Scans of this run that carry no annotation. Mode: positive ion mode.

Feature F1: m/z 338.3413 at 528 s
mass=338.341, I=1.00
mass=321.308, I=0.59
mass=303.313, I=0.47
mass=264.269, I=0.54
mass=205.192, I=0.67
mass=184.073, I=0.59
mass=156.142, I=0.46
mass=153.129, I=0.62
mass=149.132, I=0.54
mass=114.089, I=0.48
mass=111.083, I=0.51
mass=109.099, I=0.66
mass=99.085, I=0.45
mass=95.087, I=0.62

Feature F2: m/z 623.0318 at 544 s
mass=623.032, I=1.00
mass=558.017, I=0.33
mass=541.008, I=0.10
mass=540.006, I=0.93
mass=477.989, I=0.36
mass=475.993, I=0.21
mass=457.983, I=0.07
mass=455.988, I=0.19
mass=415.972, I=0.13
mass=413.978, I=0.12
mass=393.970, I=0.22
mass=351.960, I=0.07
mass=331.953, I=0.11
mass=289.942, I=0.06

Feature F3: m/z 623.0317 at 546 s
mass=623.031, I=1.00
mass=558.018, I=0.34
mass=541.008, I=0.11
mass=540.006, I=0.97
mass=477.990, I=0.39
mass=475.994, I=0.24
mass=455.987, I=0.21
mass=415.973, I=0.13
mass=413.976, I=0.15
mass=393.971, I=0.21
mass=353.955, I=0.05
mass=351.959, I=0.08
mass=331.953, I=0.13
mass=289.945, I=0.07

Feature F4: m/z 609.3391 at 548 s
mass=609.339, I=1.00
mass=495.296, I=0.03
mass=360.049, I=0.03
mass=326.332, I=0.03
mass=325.322, I=0.03
mass=310.310, I=0.03
mass=308.295, I=0.04
mass=307.313, I=0.05
mass=299.314, I=0.03
mass=283.280, I=0.03
mass=281.281, I=0.03

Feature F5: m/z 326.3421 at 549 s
mass=326.341, I=1.00
mass=137.132, I=0.05

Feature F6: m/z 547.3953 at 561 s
mass=346.168, I=0.03
mass=323.147, I=0.11
mass=306.140, I=0.17
mass=305.138, I=1.00
mass=211.024, I=0.16
mass=194.016, I=0.08
mass=193.012, I=0.82

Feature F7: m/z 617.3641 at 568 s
mass=615.575, I=0.21
mass=558.017, I=0.52
mass=540.000, I=1.00
mass=477.990, I=0.76
mass=475.988, I=0.28
mass=457.987, I=0.14
mass=455.987, I=0.28
mass=415.969, I=0.19
mass=413.971, I=0.23
mass=393.970, I=0.28
mass=351.963, I=0.20
mass=311.952, I=0.14
mass=269.938, I=0.15
mass=219.174, I=0.14

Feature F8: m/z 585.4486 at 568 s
mass=585.451, I=1.00
mass=558.018, I=0.31
mass=495.017, I=0.08
mass=486.378, I=0.06
mass=485.367, I=0.12
mass=475.994, I=0.07
mass=441.028, I=0.07
mass=331.960, I=0.06
mass=310.304, I=0.08
mass=282.283, I=0.06
mass=209.078, I=0.06
mass=193.085, I=0.08
mass=147.080, I=0.08
mass=110.102, I=0.06

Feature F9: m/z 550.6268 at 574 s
mass=550.627, I=1.00
mass=547.323, I=0.06
mass=364.193, I=0.05
mass=313.285, I=0.10
mass=296.327, I=0.05
mass=280.260, I=0.05
mass=268.261, I=0.07
mass=151.105, I=0.05
mass=133.078, I=0.05
mass=111.117, I=0.05

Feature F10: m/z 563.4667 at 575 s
mass=561.400, I=0.08
mass=310.308, I=0.45
mass=309.326, I=0.06
mass=299.306, I=0.06
mass=283.279, I=0.10
mass=282.279, I=0.33
mass=281.294, I=0.07
mass=237.111, I=0.65
mass=231.139, I=0.08
mass=219.097, I=0.07
mass=210.123, I=0.10
mass=209.117, I=1.00
mass=191.108, I=0.07
mass=153.058, I=0.05

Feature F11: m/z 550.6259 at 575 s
mass=550.624, I=1.00
mass=548.067, I=0.05
mass=457.383, I=0.05
mass=401.986, I=0.05
mass=305.139, I=0.06
mass=298.344, I=0.11
mass=296.352, I=0.05
mass=296.271, I=0.08
mass=295.274, I=0.10
mass=282.282, I=0.06
mass=268.274, I=0.06
mass=215.152, I=0.05

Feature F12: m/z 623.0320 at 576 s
mass=623.032, I=1.00
mass=558.017, I=0.30
mass=541.008, I=0.09
mass=540.006, I=0.95
mass=477.989, I=0.40
mass=475.994, I=0.20
mass=455.987, I=0.18
mass=415.971, I=0.13
mass=413.976, I=0.12
mass=393.970, I=0.21
mass=353.955, I=0.05
mass=351.960, I=0.10
mass=331.953, I=0.11
mass=289.944, I=0.06

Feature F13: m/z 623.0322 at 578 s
mass=623.032, I=0.91
mass=558.016, I=0.29
mass=541.010, I=0.11
mass=540.006, I=1.00
mass=478.987, I=0.07
mass=477.988, I=0.36
mass=475.992, I=0.25
mass=455.989, I=0.19
mass=415.972, I=0.13
mass=413.977, I=0.12
mass=393.971, I=0.20
mass=351.961, I=0.08
mass=331.953, I=0.12
mass=289.942, I=0.07

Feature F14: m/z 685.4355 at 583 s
mass=685.440, I=1.00
mass=683.515, I=0.06
mass=682.579, I=0.05
mass=233.177, I=0.05
mass=147.124, I=0.05
mass=137.095, I=0.04

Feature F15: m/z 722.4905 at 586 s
mass=685.435, I=0.48
mass=664.457, I=0.17
mass=663.453, I=0.37
mass=609.397, I=0.05
mass=608.394, I=0.31
mass=607.391, I=0.78
mass=553.335, I=0.07
mass=552.331, I=0.34
mass=551.328, I=1.00
mass=497.273, I=0.06
mass=496.269, I=0.27
mass=495.265, I=0.89
mass=440.206, I=0.04
mass=439.203, I=0.16

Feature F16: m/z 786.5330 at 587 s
mass=664.458, I=0.08
mass=663.453, I=0.27
mass=608.394, I=0.17
mass=607.390, I=0.40
mass=553.330, I=0.04
mass=552.330, I=0.20
mass=551.326, I=0.44
mass=496.270, I=0.09
mass=495.264, I=0.43
mass=439.208, I=0.03
mass=184.075, I=0.05
mass=125.086, I=0.14
mass=124.086, I=1.00
mass=123.093, I=0.06

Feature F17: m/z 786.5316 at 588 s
mass=664.447, I=0.07
mass=663.451, I=0.21
mass=609.384, I=0.06
mass=608.391, I=0.15
mass=607.387, I=0.22
mass=552.344, I=0.11
mass=551.328, I=0.35
mass=496.277, I=0.13
mass=495.258, I=0.22
mass=439.207, I=0.08
mass=184.074, I=0.17
mass=125.082, I=0.50
mass=124.087, I=1.00
mass=123.089, I=0.05

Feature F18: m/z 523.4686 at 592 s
mass=523.469, I=1.00
mass=521.257, I=0.03
mass=244.088, I=0.03
mass=95.050, I=0.04

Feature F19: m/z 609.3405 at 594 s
mass=609.337, I=1.00
mass=607.516, I=0.05
mass=607.253, I=0.05
mass=469.261, I=0.04
mass=430.857, I=0.04
mass=419.240, I=0.05
mass=310.306, I=0.07
mass=299.070, I=0.06
mass=285.007, I=0.06
mass=283.259, I=0.04
mass=280.962, I=0.04
mass=125.099, I=0.05

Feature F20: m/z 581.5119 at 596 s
mass=581.514, I=1.00
mass=579.482, I=0.05
mass=299.299, I=0.06
mass=291.030, I=0.04
mass=286.925, I=0.04
mass=277.846, I=0.04
mass=259.036, I=0.04
mass=211.094, I=0.07
mass=206.032, I=0.04
mass=147.114, I=0.05

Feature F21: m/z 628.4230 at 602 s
mass=605.408, I=0.23
mass=589.398, I=0.18
mass=588.401, I=0.33
mass=587.398, I=0.30
mass=585.385, I=0.22
mass=575.374, I=0.16
mass=574.365, I=0.40
mass=573.382, I=0.28
mass=572.374, I=1.00
mass=571.368, I=0.17
mass=531.319, I=0.17
mass=530.325, I=0.41
mass=529.318, I=0.20
mass=311.078, I=0.30

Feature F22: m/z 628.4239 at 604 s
mass=625.544, I=0.13
mass=588.401, I=0.31
mass=587.390, I=0.20
mass=585.380, I=0.20
mass=574.370, I=0.48
mass=573.371, I=0.23
mass=572.373, I=1.00
mass=571.364, I=0.24
mass=531.327, I=0.25
mass=530.328, I=0.20
mass=529.315, I=0.18
mass=313.072, I=0.16
mass=311.078, I=0.22
mass=277.071, I=0.14

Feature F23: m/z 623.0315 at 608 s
mass=623.032, I=1.00
mass=558.018, I=0.40
mass=541.010, I=0.12
mass=540.006, I=0.97
mass=478.990, I=0.06
mass=477.988, I=0.41
mass=475.993, I=0.22
mass=455.988, I=0.26
mass=415.973, I=0.19
mass=413.977, I=0.15
mass=393.970, I=0.26
mass=351.960, I=0.09
mass=331.956, I=0.10
mass=289.942, I=0.09

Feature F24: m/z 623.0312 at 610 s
mass=623.032, I=1.00
mass=558.017, I=0.32
mass=541.010, I=0.11
mass=540.006, I=0.97
mass=477.990, I=0.37
mass=475.993, I=0.25
mass=455.986, I=0.26
mass=415.972, I=0.14
mass=413.978, I=0.17
mass=393.971, I=0.24
mass=373.963, I=0.06
mass=351.958, I=0.08
mass=331.953, I=0.11
mass=289.943, I=0.06

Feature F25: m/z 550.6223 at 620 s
mass=550.625, I=1.00
mass=523.971, I=0.06
mass=513.378, I=0.05
mass=463.109, I=0.05
mass=299.067, I=0.05
mass=298.346, I=0.10
mass=293.171, I=0.06
mass=282.280, I=0.08
mass=245.047, I=0.05
mass=177.006, I=0.06
mass=158.985, I=0.05
mass=150.132, I=0.06
mass=133.974, I=0.10
mass=125.009, I=0.05

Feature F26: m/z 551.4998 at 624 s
mass=551.501, I=1.00
mass=549.487, I=0.06
mass=548.436, I=0.07
mass=414.059, I=0.06
mass=298.348, I=0.07
mass=255.969, I=0.06
mass=239.024, I=0.06
mass=232.936, I=0.06
mass=219.026, I=0.06
mass=117.957, I=0.11

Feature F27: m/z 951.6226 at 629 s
mass=951.627, I=1.00
mass=404.016, I=0.05
mass=373.217, I=0.06
mass=371.172, I=0.05
mass=318.156, I=0.08
mass=166.092, I=0.05

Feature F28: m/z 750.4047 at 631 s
mass=713.387, I=0.06
mass=712.381, I=0.16
mass=711.382, I=0.40
mass=710.385, I=0.36
mass=709.380, I=1.00

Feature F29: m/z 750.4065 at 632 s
mass=712.382, I=0.15
mass=711.379, I=0.49
mass=710.383, I=0.38
mass=709.380, I=1.00

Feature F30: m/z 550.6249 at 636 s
mass=550.627, I=1.00
mass=512.292, I=0.04
mass=484.336, I=0.04
mass=298.348, I=0.09
mass=279.155, I=0.04
mass=268.261, I=0.05
mass=133.974, I=0.07
mass=116.965, I=0.04

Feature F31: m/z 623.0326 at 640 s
mass=623.032, I=1.00
mass=558.015, I=0.22
mass=541.008, I=0.14
mass=540.006, I=0.91
mass=477.989, I=0.33
mass=475.990, I=0.19
mass=455.984, I=0.18
mass=415.971, I=0.09
mass=413.973, I=0.21
mass=393.969, I=0.23
mass=351.960, I=0.10
mass=331.954, I=0.13
mass=289.945, I=0.09
mass=287.944, I=0.07

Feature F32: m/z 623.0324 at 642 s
mass=623.033, I=1.00
mass=558.017, I=0.25
mass=541.013, I=0.14
mass=540.005, I=0.90
mass=477.991, I=0.42
mass=475.993, I=0.22
mass=457.985, I=0.08
mass=455.986, I=0.23
mass=415.974, I=0.14
mass=413.977, I=0.17
mass=393.971, I=0.27
mass=353.955, I=0.08
mass=331.954, I=0.12
mass=290.934, I=0.11

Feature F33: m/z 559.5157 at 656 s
mass=559.517, I=1.00
mass=557.434, I=0.08
mass=359.161, I=0.05
mass=208.165, I=0.05
mass=172.032, I=0.05

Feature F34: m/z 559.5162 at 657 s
mass=559.518, I=1.00
mass=494.282, I=0.06
mass=354.981, I=0.06
mass=322.992, I=0.09
mass=176.021, I=0.06
mass=119.953, I=0.06

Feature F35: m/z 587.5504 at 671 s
mass=587.549, I=1.00
mass=495.224, I=0.05
mass=413.280, I=0.06
mass=364.095, I=0.05
mass=318.159, I=0.05
mass=233.956, I=0.05
mass=219.024, I=0.06
mass=117.965, I=0.06

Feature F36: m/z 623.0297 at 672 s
mass=623.032, I=0.77
mass=558.017, I=0.25
mass=541.009, I=0.13
mass=540.003, I=1.00
mass=477.987, I=0.34
mass=475.992, I=0.23
mass=455.992, I=0.19
mass=416.953, I=0.10
mass=413.976, I=0.21
mass=393.971, I=0.23
mass=351.957, I=0.17
mass=331.956, I=0.22
mass=289.946, I=0.12
mass=287.952, I=0.11

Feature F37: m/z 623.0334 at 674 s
mass=623.032, I=0.84
mass=558.019, I=0.29
mass=541.006, I=0.13
mass=540.007, I=1.00
mass=477.987, I=0.39
mass=475.990, I=0.25
mass=457.980, I=0.11
mass=455.976, I=0.16
mass=415.975, I=0.11
mass=414.980, I=0.10
mass=413.978, I=0.14
mass=411.981, I=0.09
mass=393.970, I=0.29
mass=351.956, I=0.11

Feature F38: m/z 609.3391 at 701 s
mass=609.338, I=1.00
mass=607.310, I=0.05
mass=309.271, I=0.03
mass=283.278, I=0.04
mass=242.941, I=0.04
mass=137.052, I=0.04

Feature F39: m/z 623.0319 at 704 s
mass=623.031, I=0.99
mass=621.420, I=0.12
mass=558.018, I=0.16
mass=541.008, I=0.15
mass=540.007, I=1.00
mass=477.989, I=0.27
mass=475.998, I=0.30
mass=455.992, I=0.23
mass=413.981, I=0.20
mass=395.966, I=0.11
mass=393.966, I=0.33
mass=351.961, I=0.14
mass=274.933, I=0.12
mass=125.991, I=0.10

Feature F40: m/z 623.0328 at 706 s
mass=623.030, I=1.00
mass=621.414, I=0.13
mass=558.015, I=0.24
mass=540.005, I=0.82
mass=496.002, I=0.08
mass=477.988, I=0.50
mass=475.993, I=0.20
mass=455.984, I=0.15
mass=415.974, I=0.10
mass=413.980, I=0.22
mass=393.970, I=0.26
mass=351.978, I=0.08
mass=331.954, I=0.14
mass=287.947, I=0.10

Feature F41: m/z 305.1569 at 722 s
mass=305.158, I=1.00
mass=303.139, I=0.07
mass=221.011, I=0.05
mass=212.239, I=0.11

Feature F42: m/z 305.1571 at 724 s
mass=305.157, I=1.00
mass=303.147, I=0.04
mass=264.831, I=0.02
mass=213.241, I=0.05
mass=212.235, I=0.05
mass=160.971, I=0.02

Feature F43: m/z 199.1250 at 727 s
mass=183.116, I=0.07
mass=182.117, I=0.26
mass=181.117, I=1.00
mass=169.078, I=0.50
mass=169.039, I=0.05
mass=160.103, I=0.04
mass=149.985, I=0.08
mass=148.978, I=0.07
mass=124.047, I=0.07
mass=123.038, I=0.08
mass=97.075, I=0.05

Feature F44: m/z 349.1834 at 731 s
mass=349.183, I=1.00
mass=347.162, I=0.05
mass=270.054, I=0.03
mass=268.061, I=0.14
mass=228.021, I=0.03

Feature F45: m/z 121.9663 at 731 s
mass=109.090, I=0.22
mass=107.071, I=1.00
mass=107.061, I=1.00

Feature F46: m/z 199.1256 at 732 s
mass=183.109, I=0.07
mass=182.119, I=0.15
mass=181.116, I=1.00
mass=169.080, I=0.31
mass=169.044, I=0.05
mass=158.975, I=0.05
mass=156.177, I=0.05
mass=155.976, I=0.07
mass=154.056, I=0.06
mass=153.050, I=0.09
mass=150.975, I=0.14
mass=148.976, I=0.40
mass=132.965, I=0.05
mass=123.038, I=0.06

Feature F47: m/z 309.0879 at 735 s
mass=270.062, I=0.40
mass=269.061, I=0.19
mass=268.061, I=1.00
mass=251.029, I=0.13
mass=247.044, I=0.13
mass=236.880, I=0.19
mass=231.013, I=0.19
mass=230.014, I=0.26
mass=229.015, I=0.47
mass=228.018, I=0.73
mass=227.033, I=0.35
mass=204.024, I=0.17
mass=186.992, I=0.36
mass=144.980, I=0.15

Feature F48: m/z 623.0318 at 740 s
mass=623.032, I=1.00
mass=558.017, I=0.33
mass=541.007, I=0.11
mass=540.006, I=0.99
mass=477.990, I=0.37
mass=475.993, I=0.20
mass=457.981, I=0.06
mass=455.986, I=0.18
mass=415.973, I=0.15
mass=413.977, I=0.13
mass=393.970, I=0.23
mass=351.960, I=0.07
mass=331.953, I=0.10
mass=289.944, I=0.05

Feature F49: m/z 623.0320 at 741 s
mass=623.032, I=1.00
mass=558.016, I=0.31
mass=541.006, I=0.10
mass=540.006, I=0.88
mass=477.990, I=0.35
mass=475.992, I=0.18
mass=457.982, I=0.05
mass=455.986, I=0.18
mass=415.972, I=0.12
mass=413.978, I=0.11
mass=393.971, I=0.21
mass=351.960, I=0.07
mass=331.953, I=0.08
mass=289.943, I=0.05

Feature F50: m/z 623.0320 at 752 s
mass=623.032, I=1.00
mass=558.016, I=0.33
mass=541.009, I=0.11
mass=540.005, I=0.94
mass=477.990, I=0.35
mass=475.995, I=0.22
mass=457.983, I=0.05
mass=455.987, I=0.21
mass=415.971, I=0.13
mass=413.977, I=0.14
mass=393.971, I=0.21
mass=351.961, I=0.08
mass=331.953, I=0.11
mass=289.943, I=0.06

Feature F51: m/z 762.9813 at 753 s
mass=739.961, I=0.83
mass=722.961, I=0.16
mass=721.955, I=0.86
mass=696.979, I=0.21
mass=695.977, I=0.87
mass=678.965, I=0.13
mass=677.967, I=1.00
mass=673.961, I=0.12
mass=603.025, I=0.17
mass=602.022, I=0.75
mass=540.008, I=0.30
mass=519.996, I=0.15
mass=477.988, I=0.12
mass=282.882, I=0.18

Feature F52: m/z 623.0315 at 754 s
mass=623.032, I=1.00
mass=558.016, I=0.31
mass=541.008, I=0.10
mass=540.006, I=0.98
mass=477.989, I=0.36
mass=475.995, I=0.19
mass=457.983, I=0.06
mass=455.987, I=0.20
mass=415.972, I=0.13
mass=413.976, I=0.14
mass=393.971, I=0.20
mass=351.960, I=0.08
mass=331.953, I=0.10
mass=289.942, I=0.06

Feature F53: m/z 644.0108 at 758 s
mass=644.010, I=1.00
mass=639.961, I=0.10
mass=622.026, I=0.14
mass=602.027, I=0.17
mass=578.649, I=0.06
mass=520.355, I=0.05
mass=518.010, I=0.07
mass=403.283, I=0.07
mass=350.949, I=0.05
mass=325.859, I=0.05
mass=266.906, I=0.06
mass=250.951, I=0.05
mass=175.891, I=0.05
mass=133.088, I=0.06

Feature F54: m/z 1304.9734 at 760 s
mass=1304.979, I=0.16
mass=1042.918, I=0.04
mass=712.952, I=0.06
mass=711.951, I=0.11
mass=704.970, I=0.05
mass=703.956, I=0.42
mass=702.970, I=0.14
mass=701.960, I=1.00
mass=684.959, I=0.05
mass=683.943, I=0.11
mass=622.033, I=0.19
mass=322.921, I=0.05
mass=284.916, I=0.05
mass=248.900, I=0.05

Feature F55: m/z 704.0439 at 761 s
mass=685.966, I=0.05
mass=677.978, I=0.04
mass=659.982, I=0.05
mass=645.010, I=0.15
mass=644.010, I=1.00
mass=634.669, I=0.06
mass=622.033, I=0.14
mass=603.024, I=0.07
mass=602.021, I=0.13
mass=594.592, I=0.05
mass=539.421, I=0.05
mass=354.966, I=0.04
mass=349.850, I=0.05
mass=115.959, I=0.06

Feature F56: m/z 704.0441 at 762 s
mass=699.045, I=0.06
mass=645.016, I=0.16
mass=644.009, I=1.00
mass=622.031, I=0.19
mass=603.026, I=0.07
mass=602.026, I=0.20
mass=582.004, I=0.09
mass=557.684, I=0.06
mass=548.160, I=0.07
mass=373.968, I=0.08
mass=276.910, I=0.06
mass=250.942, I=0.09
mass=230.883, I=0.07
mass=195.957, I=0.06

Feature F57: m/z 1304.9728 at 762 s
mass=1304.978, I=0.14
mass=1300.011, I=0.04
mass=885.576, I=0.03
mass=724.980, I=0.11
mass=713.936, I=0.04
mass=705.999, I=0.06
mass=704.960, I=0.07
mass=703.958, I=0.35
mass=702.964, I=0.09
mass=701.962, I=1.00
mass=685.953, I=0.05
mass=683.945, I=0.08
mass=622.030, I=0.14
mass=324.903, I=0.06

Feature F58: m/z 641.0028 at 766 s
mass=622.032, I=0.67
mass=603.020, I=0.56
mass=602.030, I=1.00
mass=579.003, I=0.16
mass=566.334, I=0.20
mass=539.992, I=0.23
mass=537.998, I=0.29
mass=517.999, I=0.18
mass=512.706, I=0.16
mass=338.854, I=0.16
mass=266.906, I=0.25
mass=262.864, I=0.15

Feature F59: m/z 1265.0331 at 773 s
mass=862.374, I=0.03
mass=706.001, I=0.04
mass=646.026, I=0.04
mass=645.014, I=0.17
mass=644.015, I=1.00
mass=622.036, I=0.19
mass=238.829, I=0.05

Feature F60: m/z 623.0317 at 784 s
mass=623.032, I=1.00
mass=558.015, I=0.32
mass=541.006, I=0.11
mass=540.005, I=0.92
mass=477.989, I=0.37
mass=475.992, I=0.22
mass=457.983, I=0.07
mass=455.987, I=0.19
mass=415.972, I=0.12
mass=413.976, I=0.12
mass=393.969, I=0.21
mass=351.960, I=0.06
mass=331.954, I=0.12
mass=289.941, I=0.06

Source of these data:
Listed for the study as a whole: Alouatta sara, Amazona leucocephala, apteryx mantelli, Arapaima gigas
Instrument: maXis
Extract: methanol, 6x diluted
Method: Kinetex Polar C18, qTOF maXis, positive mode
Study: FB-IIN-GNPS Bile acids animal extracts 88 pos
MassIVE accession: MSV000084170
